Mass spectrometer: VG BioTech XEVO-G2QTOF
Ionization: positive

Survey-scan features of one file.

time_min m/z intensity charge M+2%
2.11 111.044 1.2e2 - -
2.63 199.989 2.6e2 - -
2.63 588.268 2.2e2 - -
3.66 261.576 6.7e2 - -
3.66 195.992 3.2e2 - -
3.66 580.225 1.5e2 - -
3.66 306.105 1.4e2 - -
4.18 602.252 5.6e2 - -
4.18 217.994 1.2e2 - -
4.18 646.168 9.9e1 - -
4.70 579.240 3.2e2 - -
4.70 98.511 2.4e2 - -
4.70 453.097 2.4e2 - -
4.70 207.067 1.2e2 - -
4.70 1171.452 1.2e2 - -
5.22 262.122 4.1e2 - -
5.22 451.107 2.7e2 - -
5.22 198.009 2.1e2 - -
5.22 111.985 1.8e2 - -
5.22 504.155 9.3e1 - -
5.74 89.507 5.4e2 - -
5.74 376.204 3.7e2 - -
5.74 470.175 3.0e2 - -
5.74 1167.424 2.5e2 - -
5.74 555.263 1.4e2 - -
5.74 1134.550 1.4e2 - -
6.26 110.519 2.5e2 - -
6.26 719.344 1.8e2 - -
6.26 584.254 1.3e2 - -
6.26 126.969 8.8e1 - -
6.78 578.246 1.3e3 - -
6.78 110.019 1.2e3 - -
6.78 1165.423 3.5e2 - -
6.78 380.155 3.0e2 - -
6.78 595.240 2.4e2 - -
7.29 251.570 1.8e2 - -
7.29 482.151 1.4e2 - -
7.29 199.179 1.4e2 - -
7.29 188.954 1.1e2 - -
7.29 555.250 1.0e2 - -
7.29 556.607 9.5e1 - -
7.29 879.832 6.8e1 - -
7.81 1166.457 5.5e2 - -
7.81 511.259 4.9e2 - -
7.81 90.507 3.6e2 - -
7.81 171.991 3.4e2 - -
7.81 218.149 2.8e2 - -
7.81 380.174 2.1e2 - -
7.81 193.097 1.4e2 - -
7.81 306.598 1.2e2 - -
7.81 99.082 9.8e1 - -
7.81 449.793 8.4e1 - -
8.33 130.003 3.2e2 - -
8.33 165.987 3.0e2 - -
8.33 376.193 2.8e2 - -
8.33 206.099 2.8e2 - -
8.33 611.175 2.5e2 - -
8.33 199.991 2.2e2 - -
8.33 179.997 2.2e2 - -
8.33 182.966 1.8e2 - -
8.33 179.067 1.5e2 - -
8.85 261.571 4.6e2 - -
8.85 170.093 3.6e2 - -
8.85 89.505 3.2e2 - -
8.85 158.151 1.1e2 - -
8.85 652.182 1.1e2 - -
9.37 91.503 3.0e2 - -
9.37 249.083 1.5e2 - -
9.37 556.431 9.5e1 - -
9.89 111.019 3.7e3 - -
9.89 112.017 1.5e3 1 -
9.89 90.505 5.7e2 - -
9.89 262.117 5.6e2 - -
9.89 200.998 4.1e2 - -
9.89 298.116 3.3e2 - -
9.89 444.187 3.1e2 - -
9.89 112.518 2.8e2 - -
9.89 556.156 1.8e2 1 -
9.89 403.195 1.3e2 - -
9.89 184.003 8.1e1 - -
9.89 467.184 8.0e1 - -
9.89 109.098 6.5e1 - -
10.41 169.976 8.3e2 - -
10.41 195.990 3.1e2 - -
10.41 645.147 2.1e2 - -
10.41 318.177 1.9e2 - -
10.41 555.276 1.4e2 - -
10.41 1211.463 1.3e2 - -
10.92 453.163 2.1e2 - -
10.92 1156.492 1.4e2 - -
11.44 163.988 1.2e3 - -
11.44 178.987 5.2e2 - -
11.44 147.932 2.8e2 - -
11.44 137.077 1.9e2 - -
11.44 572.274 1.4e2 - -
11.44 167.984 1.3e2 - -
11.96 223.986 6.3e2 - -
11.96 138.994 2.0e2 - -
12.48 188.954 4.6e2 - -
12.48 207.013 1.9e2 - -
